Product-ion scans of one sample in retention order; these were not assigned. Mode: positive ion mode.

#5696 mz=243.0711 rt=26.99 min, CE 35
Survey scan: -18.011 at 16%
153.035 = 130 | 184.942 = 111 | 197.191 = 144 | 198.854 = 162 | 201.193 = 179 | 202.052 = 614 | 225.230 = 1000 | 226.213 = 326 | 234.049 = 162 | 235.200 = 236

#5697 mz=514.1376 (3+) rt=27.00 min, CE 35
294.965 = 729 | 375.183 = 402 | 381.167 = 332 | 389.229 = 677 | 424.018 = 736 | 467.963 = 370 | 495.267 = 583 | 496.224 = 1000 | 497.217 = 383 | 498.941 = 758

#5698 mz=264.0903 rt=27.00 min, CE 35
218.155 = 61 | 246.246 = 134 | 249.006 = 1000

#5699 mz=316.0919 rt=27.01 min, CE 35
235.933 = 250 | 255.219 = 222 | 261.159 = 411 | 273.202 = 1000 | 274.951 = 597 | 279.150 = 250 | 288.888 = 236 | 298.276 = 475 | 300.124 = 504 | 307.125 = 787

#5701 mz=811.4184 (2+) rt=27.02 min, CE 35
666.076 = 127 | 679.872 = 285 | 680.602 = 284 | 722.611 = 110 | 736.619 = 1000 | 737.554 = 128 | 788.126 = 179 | 793.589 = 73 | 1164.558 = 162 | 1165.569 = 101

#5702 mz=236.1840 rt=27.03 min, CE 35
86.080 = 1000 | 166.215 = 147

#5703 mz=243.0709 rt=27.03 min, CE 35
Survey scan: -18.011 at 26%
173.142 = 99 | 198.965 = 147 | 200.050 = 79 | 202.031 = 484 | 206.975 = 90 | 215.237 = 88 | 221.855 = 122 | 225.173 = 1000 | 226.198 = 893 | 235.732 = 87

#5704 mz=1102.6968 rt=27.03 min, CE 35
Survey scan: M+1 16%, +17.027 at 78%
485.295 = 189 | 486.331 = 157 | 647.329 = 268 | 648.459 = 190 | 665.294 = 1000 | 666.314 = 605 | 892.337 = 140 | 1043.407 = 167 | 1083.728 = 149 | 1084.757 = 288

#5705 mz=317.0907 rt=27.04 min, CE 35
211.118 = 234 | 243.146 = 187 | 271.117 = 471 | 281.208 = 164 | 288.959 = 347 | 290.077 = 171 | 298.161 = 356 | 299.112 = 1000 | 301.049 = 183 | 307.867 = 415

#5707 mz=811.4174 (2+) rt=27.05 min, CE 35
666.041 = 107 | 679.796 = 242 | 680.531 = 273 | 722.655 = 122 | 736.601 = 1000 | 737.522 = 160 | 788.125 = 155 | 793.454 = 118 | 1164.570 = 145 | 1165.545 = 110

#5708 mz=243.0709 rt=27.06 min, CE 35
169.119 = 49 | 197.061 = 118 | 198.005 = 44 | 199.075 = 209 | 202.085 = 510 | 214.976 = 120 | 216.088 = 41 | 222.189 = 106 | 225.100 = 1000 | 226.224 = 595

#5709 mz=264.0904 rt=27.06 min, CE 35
180.088 = 49 | 218.122 = 66 | 223.047 = 77 | 246.210 = 127 | 248.152 = 78 | 249.016 = 1000 | 255.001 = 40

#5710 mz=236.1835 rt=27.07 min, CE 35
87.104 = 1000 | 166.072 = 244

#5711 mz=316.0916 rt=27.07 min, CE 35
230.876 = 417 | 270.195 = 409 | 272.239 = 284 | 281.260 = 400 | 292.937 = 231 | 294.933 = 302 | 297.237 = 1000 | 298.188 = 621 | 301.158 = 331 | 301.821 = 356

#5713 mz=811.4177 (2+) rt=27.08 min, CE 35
680.078 = 491 | 680.974 = 101 | 723.143 = 77 | 736.589 = 1000 | 737.582 = 195 | 787.897 = 88 | 788.615 = 148 | 793.130 = 83 | 1164.619 = 175 | 1165.620 = 98

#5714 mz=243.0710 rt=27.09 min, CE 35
197.045 = 139 | 198.951 = 185 | 201.194 = 135 | 202.035 = 666 | 215.159 = 118 | 222.111 = 86 | 225.029 = 1000 | 226.263 = 781 | 233.886 = 63 | 235.055 = 76

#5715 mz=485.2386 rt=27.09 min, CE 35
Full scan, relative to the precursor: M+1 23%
219.198 = 385 | 237.261 = 304 | 398.972 = 302 | 431.135 = 214 | 439.283 = 198 | 440.970 = 338 | 449.378 = 354 | 467.319 = 847 | 468.977 = 1000 | 470.048 = 528

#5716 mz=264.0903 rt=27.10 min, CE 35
218.043 = 43 | 223.003 = 44 | 235.997 = 54 | 246.240 = 105 | 248.974 = 1000

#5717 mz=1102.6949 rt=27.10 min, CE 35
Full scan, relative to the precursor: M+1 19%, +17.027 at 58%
485.315 = 227 | 486.301 = 150 | 607.345 = 143 | 647.382 = 282 | 648.357 = 216 | 665.280 = 1000 | 666.326 = 809 | 1044.584 = 189 | 1083.624 = 173 | 1084.691 = 326

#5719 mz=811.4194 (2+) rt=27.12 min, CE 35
666.110 = 223 | 680.091 = 862 | 681.024 = 177 | 722.662 = 249 | 736.410 = 1000 | 737.169 = 957 | 787.848 = 183 | 788.544 = 213 | 1164.497 = 286 | 1165.546 = 182

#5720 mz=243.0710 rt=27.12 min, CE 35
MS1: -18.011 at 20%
183.162 = 102 | 202.006 = 594 | 207.127 = 97 | 211.251 = 148 | 215.142 = 98 | 219.847 = 121 | 225.065 = 1000 | 226.227 = 480 | 233.986 = 95 | 235.164 = 108

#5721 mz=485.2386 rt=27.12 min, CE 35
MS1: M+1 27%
201.255 = 149 | 219.152 = 267 | 399.116 = 194 | 439.103 = 213 | 441.249 = 228 | 443.924 = 161 | 466.557 = 291 | 467.183 = 533 | 469.094 = 1000 | 470.067 = 489

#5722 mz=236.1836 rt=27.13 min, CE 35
86.097 = 1000 | 87.114 = 583 | 166.152 = 105

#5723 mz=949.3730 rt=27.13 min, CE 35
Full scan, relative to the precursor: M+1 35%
755.253 = 61 | 917.280 = 1000

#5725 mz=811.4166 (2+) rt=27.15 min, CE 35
680.067 = 420 | 680.982 = 97 | 722.596 = 130 | 736.585 = 1000 | 737.489 = 198 | 788.170 = 157 | 793.179 = 74 | 1065.458 = 81 | 1164.571 = 163 | 1165.591 = 99

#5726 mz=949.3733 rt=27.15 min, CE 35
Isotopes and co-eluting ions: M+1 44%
755.276 = 66 | 917.276 = 1000

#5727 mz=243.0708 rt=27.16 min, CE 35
169.174 = 88 | 172.792 = 166 | 197.045 = 140 | 198.913 = 127 | 202.107 = 317 | 222.132 = 166 | 225.093 = 1000 | 226.269 = 190 | 227.163 = 111 | 234.035 = 121

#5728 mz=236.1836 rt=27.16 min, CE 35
86.106 = 1000 | 87.096 = 542 | 166.188 = 151

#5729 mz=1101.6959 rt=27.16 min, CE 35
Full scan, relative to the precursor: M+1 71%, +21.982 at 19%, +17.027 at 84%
485.309 = 197 | 486.356 = 197 | 647.301 = 272 | 648.324 = 174 | 665.212 = 1000 | 666.269 = 693 | 1043.499 = 178 | 1044.587 = 163 | 1083.600 = 176 | 1084.715 = 291

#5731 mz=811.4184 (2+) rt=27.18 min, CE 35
680.089 = 508 | 681.012 = 113 | 723.112 = 88 | 736.603 = 1000 | 737.516 = 204 | 787.879 = 103 | 788.613 = 122 | 1164.561 = 167 | 1165.570 = 94 | 1221.611 = 76

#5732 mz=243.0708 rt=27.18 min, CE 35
201.087 = 103 | 201.990 = 463 | 211.138 = 149 | 215.080 = 88 | 222.217 = 212 | 222.975 = 76 | 225.050 = 1000 | 226.123 = 104 | 230.774 = 110 | 234.225 = 137

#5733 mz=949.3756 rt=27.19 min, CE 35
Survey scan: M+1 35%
755.299 = 60 | 917.388 = 1000

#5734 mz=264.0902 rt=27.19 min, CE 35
218.071 = 42 | 246.299 = 138 | 248.980 = 1000

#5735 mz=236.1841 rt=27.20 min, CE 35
86.077 = 1000 | 87.088 = 551 | 166.166 = 124

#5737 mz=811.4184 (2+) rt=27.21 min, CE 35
666.139 = 128 | 680.079 = 475 | 681.021 = 94 | 736.610 = 1000 | 737.430 = 161 | 787.858 = 97 | 788.590 = 128 | 1065.457 = 93 | 1164.573 = 187 | 1165.552 = 94

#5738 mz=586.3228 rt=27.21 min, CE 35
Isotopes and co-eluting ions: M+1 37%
270.228 = 45 | 450.240 = 1000

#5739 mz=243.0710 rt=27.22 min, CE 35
170.990 = 110 | 187.120 = 152 | 199.023 = 254 | 201.077 = 111 | 201.955 = 642 | 211.188 = 133 | 222.181 = 444 | 225.208 = 1000 | 231.146 = 160 | 234.107 = 149

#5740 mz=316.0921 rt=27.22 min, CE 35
215.080 = 246 | 260.940 = 241 | 273.111 = 538 | 274.081 = 265 | 274.845 = 540 | 288.124 = 593 | 297.288 = 482 | 298.275 = 1000 | 300.094 = 478 | 301.358 = 165

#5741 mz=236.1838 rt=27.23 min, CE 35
151.132 = 104 | 166.165 = 1000 | 180.004 = 42 | 218.185 = 173 | 221.016 = 60

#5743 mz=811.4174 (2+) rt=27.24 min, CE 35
665.872 = 80 | 666.526 = 83 | 679.857 = 275 | 680.534 = 291 | 722.611 = 162 | 736.565 = 1000 | 737.492 = 196 | 788.140 = 167 | 1065.523 = 76 | 1164.574 = 168

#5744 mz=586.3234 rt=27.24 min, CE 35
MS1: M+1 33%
270.121 = 41 | 450.204 = 1000

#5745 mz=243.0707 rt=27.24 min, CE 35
173.207 = 93 | 183.045 = 81 | 197.082 = 100 | 199.113 = 150 | 201.222 = 177 | 202.088 = 608 | 212.171 = 97 | 225.113 = 1000 | 226.140 = 86 | 235.135 = 82

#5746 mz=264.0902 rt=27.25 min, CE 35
218.074 = 55 | 235.998 = 44 | 246.158 = 151 | 248.928 = 1000

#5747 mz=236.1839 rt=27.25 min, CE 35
86.117 = 1000 | 87.125 = 551 | 166.144 = 127 | 218.156 = 42

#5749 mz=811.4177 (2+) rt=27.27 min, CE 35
666.044 = 110 | 680.105 = 530 | 680.987 = 105 | 722.611 = 96 | 736.576 = 1000 | 737.493 = 202 | 788.119 = 234 | 1065.526 = 74 | 1164.585 = 170 | 1165.545 = 101

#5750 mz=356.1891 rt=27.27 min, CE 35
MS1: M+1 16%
235.199 = 1000

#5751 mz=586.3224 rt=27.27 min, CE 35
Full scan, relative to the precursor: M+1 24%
270.228 = 49 | 450.241 = 1000

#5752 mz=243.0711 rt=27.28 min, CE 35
159.099 = 88 | 196.982 = 61 | 198.946 = 104 | 201.960 = 886 | 207.156 = 102 | 215.232 = 94 | 221.848 = 128 | 225.227 = 1000 | 226.195 = 115 | 234.007 = 49

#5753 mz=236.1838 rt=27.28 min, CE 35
86.103 = 1000 | 87.104 = 574 | 166.186 = 123 | 218.207 = 54

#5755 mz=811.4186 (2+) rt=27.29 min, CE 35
666.075 = 146 | 680.125 = 499 | 681.087 = 78 | 722.668 = 120 | 736.592 = 1000 | 737.549 = 137 | 788.148 = 187 | 1164.523 = 151 | 1165.567 = 104 | 1221.584 = 72

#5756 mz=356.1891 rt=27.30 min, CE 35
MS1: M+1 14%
235.190 = 1000

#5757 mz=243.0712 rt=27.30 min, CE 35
77.027 = 87 | 197.201 = 123 | 199.107 = 164 | 201.243 = 137 | 202.107 = 635 | 211.151 = 116 | 215.153 = 165 | 219.829 = 106 | 225.135 = 1000 | 235.032 = 168

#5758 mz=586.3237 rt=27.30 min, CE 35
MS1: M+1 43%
270.219 = 52 | 450.245 = 1000

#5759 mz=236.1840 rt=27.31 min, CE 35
86.114 = 1000 | 87.114 = 598 | 166.114 = 129 | 218.162 = 52

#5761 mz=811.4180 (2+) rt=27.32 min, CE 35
665.820 = 82 | 680.108 = 458 | 681.050 = 104 | 722.356 = 74 | 723.093 = 82 | 736.619 = 1000 | 737.499 = 194 | 788.115 = 222 | 1164.597 = 176 | 1165.574 = 96

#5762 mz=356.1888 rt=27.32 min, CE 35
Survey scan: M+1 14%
235.144 = 1000

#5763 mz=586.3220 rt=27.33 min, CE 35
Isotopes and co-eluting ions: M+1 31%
270.230 = 42 | 448.202 = 41 | 450.187 = 1000

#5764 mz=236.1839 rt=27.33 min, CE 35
151.063 = 129 | 166.049 = 1000 | 190.071 = 52 | 204.046 = 59 | 221.130 = 57

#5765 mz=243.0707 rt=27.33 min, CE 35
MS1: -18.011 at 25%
153.123 = 81 | 173.015 = 80 | 183.149 = 107 | 197.096 = 141 | 198.952 = 85 | 202.018 = 733 | 215.148 = 89 | 222.266 = 138 | 225.165 = 1000 | 235.289 = 163

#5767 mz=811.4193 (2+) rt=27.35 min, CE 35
665.841 = 86 | 680.063 = 437 | 681.039 = 93 | 722.644 = 134 | 736.623 = 1000 | 737.576 = 155 | 787.867 = 95 | 788.524 = 78 | 1164.572 = 159 | 1165.608 = 86

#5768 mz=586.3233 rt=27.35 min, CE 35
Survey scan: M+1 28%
270.151 = 52 | 450.215 = 1000

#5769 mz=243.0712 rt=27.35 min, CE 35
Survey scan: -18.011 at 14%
76.994 = 61 | 197.030 = 85 | 199.073 = 93 | 201.951 = 653 | 207.130 = 103 | 211.097 = 78 | 215.132 = 121 | 222.069 = 144 | 225.188 = 1000 | 235.216 = 159

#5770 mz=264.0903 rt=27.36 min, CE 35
218.225 = 54 | 235.744 = 45 | 246.208 = 102 | 249.000 = 1000

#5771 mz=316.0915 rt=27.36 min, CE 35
177.085 = 209 | 186.058 = 195 | 261.284 = 203 | 270.283 = 183 | 273.161 = 459 | 275.028 = 1000 | 297.188 = 602 | 298.117 = 592 | 299.121 = 179 | 308.207 = 186

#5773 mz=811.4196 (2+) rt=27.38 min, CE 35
665.860 = 86 | 680.091 = 448 | 681.014 = 100 | 722.577 = 127 | 736.609 = 1000 | 737.495 = 209 | 788.183 = 161 | 793.285 = 79 | 1164.572 = 186 | 1165.629 = 94

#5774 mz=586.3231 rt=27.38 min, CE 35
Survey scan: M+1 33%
270.147 = 49 | 450.218 = 1000

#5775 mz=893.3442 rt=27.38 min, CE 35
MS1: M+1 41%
490.305 = 45 | 613.223 = 704 | 645.302 = 73 | 738.277 = 42 | 770.182 = 135 | 861.314 = 1000

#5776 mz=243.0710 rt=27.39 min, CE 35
173.205 = 44 | 197.222 = 138 | 199.102 = 58 | 202.076 = 692 | 210.869 = 65 | 215.151 = 66 | 219.957 = 67 | 225.117 = 1000 | 226.157 = 46 | 234.265 = 46

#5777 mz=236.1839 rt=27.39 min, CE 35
86.092 = 1000 | 87.078 = 589 | 166.180 = 107

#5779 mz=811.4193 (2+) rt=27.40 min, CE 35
666.033 = 137 | 680.149 = 502 | 681.063 = 84 | 722.640 = 132 | 736.620 = 1000 | 737.610 = 179 | 787.919 = 80 | 788.545 = 84 | 1164.541 = 144 | 1165.602 = 91

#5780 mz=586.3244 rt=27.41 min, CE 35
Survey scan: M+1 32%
270.212 = 41 | 450.208 = 1000

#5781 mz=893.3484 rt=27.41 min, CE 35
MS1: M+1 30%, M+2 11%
613.235 = 683 | 645.193 = 79 | 738.249 = 40 | 770.241 = 126 | 861.228 = 1000

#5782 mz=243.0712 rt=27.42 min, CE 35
159.108 = 53 | 183.145 = 53 | 187.063 = 82 | 197.035 = 131 | 202.031 = 792 | 207.176 = 108 | 215.005 = 77 | 221.767 = 81 | 225.140 = 1000 | 231.236 = 59

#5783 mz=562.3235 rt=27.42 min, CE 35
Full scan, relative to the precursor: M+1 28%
252.211 = 49 | 270.193 = 1000 | 330.193 = 50 | 370.294 = 133 | 400.313 = 57 | 418.277 = 222 | 432.235 = 405 | 500.290 = 475 | 533.601 = 62 | 544.184 = 87

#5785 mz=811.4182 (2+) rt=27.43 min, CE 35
666.102 = 203 | 679.865 = 430 | 680.579 = 400 | 722.616 = 244 | 736.319 = 881 | 737.023 = 1000 | 788.160 = 330 | 793.200 = 134 | 1164.522 = 291 | 1165.541 = 145

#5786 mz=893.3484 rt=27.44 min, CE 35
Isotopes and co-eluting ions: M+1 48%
490.219 = 45 | 613.231 = 711 | 645.247 = 83 | 738.229 = 56 | 770.161 = 129 | 861.285 = 1000

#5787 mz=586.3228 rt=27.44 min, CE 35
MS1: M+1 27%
450.222 = 1000

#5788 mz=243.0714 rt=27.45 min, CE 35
77.055 = 104 | 146.968 = 51 | 197.074 = 170 | 198.080 = 50 | 199.001 = 111 | 201.097 = 101 | 201.937 = 686 | 211.152 = 78 | 225.136 = 1000 | 234.895 = 142

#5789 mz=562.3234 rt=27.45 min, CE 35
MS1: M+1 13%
252.250 = 84 | 270.183 = 1000 | 370.253 = 174 | 414.271 = 64 | 418.295 = 198 | 432.224 = 533 | 500.395 = 577 | 533.700 = 86 | 543.547 = 50 | 544.324 = 90

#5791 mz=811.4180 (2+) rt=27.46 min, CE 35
666.040 = 133 | 680.099 = 458 | 681.001 = 97 | 722.604 = 112 | 736.624 = 1000 | 737.520 = 140 | 788.117 = 212 | 793.289 = 71 | 1164.522 = 155 | 1165.603 = 89

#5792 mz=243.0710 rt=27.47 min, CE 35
153.035 = 85 | 168.918 = 56 | 197.106 = 113 | 199.001 = 97 | 200.987 = 89 | 201.936 = 583 | 215.071 = 96 | 219.747 = 107 | 225.170 = 1000 | 234.074 = 197

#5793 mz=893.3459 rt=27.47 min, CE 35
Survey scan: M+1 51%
490.278 = 41 | 613.222 = 675 | 645.174 = 76 | 738.238 = 53 | 770.235 = 125 | 861.194 = 1000

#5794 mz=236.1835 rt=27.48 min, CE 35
86.118 = 1000 | 87.093 = 547 | 166.090 = 152

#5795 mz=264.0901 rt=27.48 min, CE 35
218.146 = 46 | 236.061 = 47 | 246.201 = 148 | 248.960 = 1000

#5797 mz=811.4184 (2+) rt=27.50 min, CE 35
666.098 = 146 | 679.819 = 250 | 680.515 = 315 | 722.700 = 156 | 736.585 = 1000 | 737.467 = 204 | 788.056 = 182 | 1065.573 = 88 | 1164.587 = 193 | 1165.528 = 94

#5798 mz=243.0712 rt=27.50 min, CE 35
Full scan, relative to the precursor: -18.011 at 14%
153.096 = 216 | 183.159 = 70 | 187.076 = 56 | 197.222 = 149 | 199.122 = 118 | 202.006 = 601 | 214.980 = 74 | 219.900 = 44 | 225.136 = 1000 | 234.149 = 70

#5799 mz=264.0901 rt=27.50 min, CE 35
246.289 = 98 | 248.993 = 1000

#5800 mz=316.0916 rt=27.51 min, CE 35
200.256 = 110 | 257.006 = 202 | 260.054 = 89 | 260.907 = 105 | 270.170 = 93 | 274.923 = 1000 | 296.689 = 104 | 298.231 = 376 | 300.938 = 164 | 306.888 = 141

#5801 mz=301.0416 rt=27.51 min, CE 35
137.035 = 618 | 147.027 = 301 | 163.046 = 422 | 236.854 = 1000 | 245.078 = 285 | 255.071 = 327 | 257.079 = 418 | 282.123 = 284 | 283.165 = 760 | 285.069 = 936

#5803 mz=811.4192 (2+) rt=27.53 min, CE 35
665.834 = 78 | 666.487 = 80 | 680.063 = 491 | 680.993 = 97 | 722.718 = 131 | 736.595 = 1000 | 737.567 = 146 | 788.100 = 170 | 1164.549 = 145 | 1165.578 = 113

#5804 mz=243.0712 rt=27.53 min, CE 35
153.057 = 63 | 187.093 = 91 | 197.094 = 102 | 199.047 = 170 | 202.022 = 729 | 215.252 = 178 | 219.829 = 86 | 222.094 = 121 | 225.158 = 1000 | 234.078 = 96

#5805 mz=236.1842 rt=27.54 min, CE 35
86.113 = 1000 | 87.108 = 602 | 166.071 = 116

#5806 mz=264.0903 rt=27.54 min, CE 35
246.086 = 94 | 248.959 = 1000 | 250.911 = 53

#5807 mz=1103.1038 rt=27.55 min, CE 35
648.363 = 284 | 665.312 = 712 | 666.381 = 1000 | 822.686 = 324 | 893.466 = 212 | 980.456 = 372 | 1044.588 = 285 | 1057.751 = 449 | 1076.709 = 234 | 1084.701 = 517

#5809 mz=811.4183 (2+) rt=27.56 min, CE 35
665.776 = 100 | 666.484 = 82 | 680.119 = 536 | 681.096 = 108 | 722.824 = 178 | 736.553 = 1000 | 737.503 = 224 | 788.623 = 151 | 1164.586 = 162 | 1165.600 = 118

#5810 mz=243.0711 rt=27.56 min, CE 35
153.097 = 197 | 173.080 = 77 | 199.076 = 210 | 202.057 = 838 | 210.856 = 77 | 214.196 = 65 | 219.928 = 95 | 225.200 = 1000 | 227.282 = 91 | 229.193 = 137

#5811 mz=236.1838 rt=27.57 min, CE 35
86.104 = 1000 | 87.108 = 533 | 166.148 = 149

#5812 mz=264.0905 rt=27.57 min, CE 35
218.181 = 41 | 235.944 = 55 | 246.217 = 115 | 249.010 = 1000

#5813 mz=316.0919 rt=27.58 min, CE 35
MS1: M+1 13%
210.147 = 140 | 257.894 = 207 | 261.050 = 634 | 270.158 = 241 | 273.133 = 223 | 274.898 = 1000 | 284.179 = 223 | 288.167 = 261 | 288.973 = 191 | 298.293 = 300

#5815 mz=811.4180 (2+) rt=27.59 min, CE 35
666.074 = 214 | 679.766 = 482 | 680.591 = 595 | 722.741 = 232 | 736.298 = 992 | 737.018 = 1000 | 788.197 = 336 | 793.200 = 141 | 1164.595 = 288 | 1165.560 = 168

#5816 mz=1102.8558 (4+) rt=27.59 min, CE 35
980.505 = 327 | 1057.934 = 589 | 1137.536 = 482 | 1172.615 = 559 | 1190.381 = 463 | 1239.925 = 427 | 1282.814 = 1000 | 1331.729 = 421 | 1369.541 = 884 | 1412.273 = 721

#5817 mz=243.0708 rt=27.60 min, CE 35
153.062 = 92 | 173.008 = 98 | 197.078 = 94 | 199.062 = 158 | 202.054 = 664 | 207.214 = 67 | 215.213 = 46 | 225.244 = 1000 | 235.283 = 78

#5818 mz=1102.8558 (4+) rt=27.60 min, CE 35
665.242 = 495 | 666.330 = 1000 | 1084.643 = 412 | 1172.561 = 404 | 1190.163 = 628 | 1234.040 = 442 | 1282.515 = 752 | 1331.490 = 417 | 1369.203 = 728 | 1411.857 = 529

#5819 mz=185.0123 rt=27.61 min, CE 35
71.019 = 136 | 122.988 = 136 | 138.101 = 262 | 141.023 = 534 | 143.896 = 1000 | 156.166 = 416 | 157.128 = 188 | 164.068 = 166 | 175.822 = 292 | 176.862 = 917

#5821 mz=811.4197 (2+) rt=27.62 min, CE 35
666.123 = 112 | 680.106 = 485 | 722.425 = 77 | 736.621 = 1000 | 737.526 = 146 | 788.110 = 173 | 793.655 = 85 | 1164.562 = 151 | 1165.613 = 95 | 1221.568 = 75

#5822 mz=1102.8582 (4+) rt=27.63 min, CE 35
1058.006 = 617 | 1137.770 = 523 | 1172.933 = 474 | 1190.427 = 649 | 1233.974 = 377 | 1240.160 = 546 | 1282.866 = 855 | 1331.977 = 633 | 1369.708 = 1000 | 1412.349 = 849

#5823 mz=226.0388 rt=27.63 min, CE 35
208.113 = 101 | 209.980 = 1000 | 212.061 = 57

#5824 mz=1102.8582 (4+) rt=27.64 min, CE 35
665.274 = 567 | 666.409 = 846 | 1020.068 = 417 | 1137.327 = 386 | 1172.481 = 636 | 1239.729 = 507 | 1282.484 = 723 | 1331.586 = 439 | 1369.162 = 1000 | 1411.736 = 600

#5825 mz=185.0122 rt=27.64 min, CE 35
70.959 = 200 | 113.071 = 167 | 123.009 = 156 | 141.084 = 749 | 143.853 = 1000 | 156.129 = 221 | 157.157 = 221 | 164.164 = 162 | 167.178 = 99 | 176.933 = 463

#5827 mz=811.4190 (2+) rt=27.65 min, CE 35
679.795 = 226 | 680.700 = 294 | 722.471 = 86 | 736.601 = 1000 | 737.566 = 138 | 787.919 = 103 | 788.545 = 118 | 1065.453 = 74 | 1164.496 = 119 | 1165.567 = 104

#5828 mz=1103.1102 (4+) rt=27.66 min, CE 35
1020.207 = 469 | 1057.993 = 580 | 1137.667 = 564 | 1172.671 = 963 | 1190.329 = 833 | 1240.022 = 557 | 1282.801 = 1000 | 1331.863 = 719 | 1369.671 = 955 | 1411.929 = 474

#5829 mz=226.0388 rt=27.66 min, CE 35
208.139 = 84 | 210.011 = 1000 | 212.081 = 109

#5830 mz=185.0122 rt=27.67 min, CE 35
71.091 = 159 | 122.987 = 124 | 138.037 = 175 | 141.045 = 759 | 143.073 = 111 | 143.970 = 1000 | 157.076 = 219 | 164.171 = 189 | 166.996 = 116 | 176.936 = 361

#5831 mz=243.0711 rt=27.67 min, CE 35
173.095 = 85 | 183.167 = 50 | 197.006 = 154 | 199.174 = 65 | 202.067 = 677 | 215.049 = 88 | 225.178 = 1000 | 229.773 = 46 | 233.804 = 88 | 235.128 = 82

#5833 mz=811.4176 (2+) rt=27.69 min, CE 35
666.527 = 135 | 679.776 = 468 | 680.549 = 500 | 722.656 = 234 | 736.331 = 977 | 737.112 = 1000 | 788.150 = 333 | 1065.536 = 136 | 1164.557 = 288 | 1165.580 = 180

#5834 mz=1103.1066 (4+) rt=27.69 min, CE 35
1057.889 = 798 | 1076.919 = 815 | 1137.570 = 558 | 1190.416 = 618 | 1234.121 = 659 | 1240.095 = 580 | 1283.106 = 691 | 1331.806 = 568 | 1369.844 = 844 | 1412.153 = 1000

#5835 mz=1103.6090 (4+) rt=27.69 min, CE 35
1058.329 = 402 | 1077.184 = 408 | 1137.984 = 474 | 1173.019 = 650 | 1190.598 = 511 | 1240.167 = 361 | 1283.235 = 1000 | 1332.460 = 473 | 1369.907 = 807 | 1412.676 = 760

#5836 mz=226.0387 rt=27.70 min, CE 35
208.128 = 110 | 210.018 = 1000 | 212.016 = 66

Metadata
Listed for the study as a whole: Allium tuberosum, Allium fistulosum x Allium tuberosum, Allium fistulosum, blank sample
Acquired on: LTQ-FT (Thermo Fisher Scientific)
Sample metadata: organism: Allium tuberosum; tissue: leaf; cultivar: Kinumidori
Project: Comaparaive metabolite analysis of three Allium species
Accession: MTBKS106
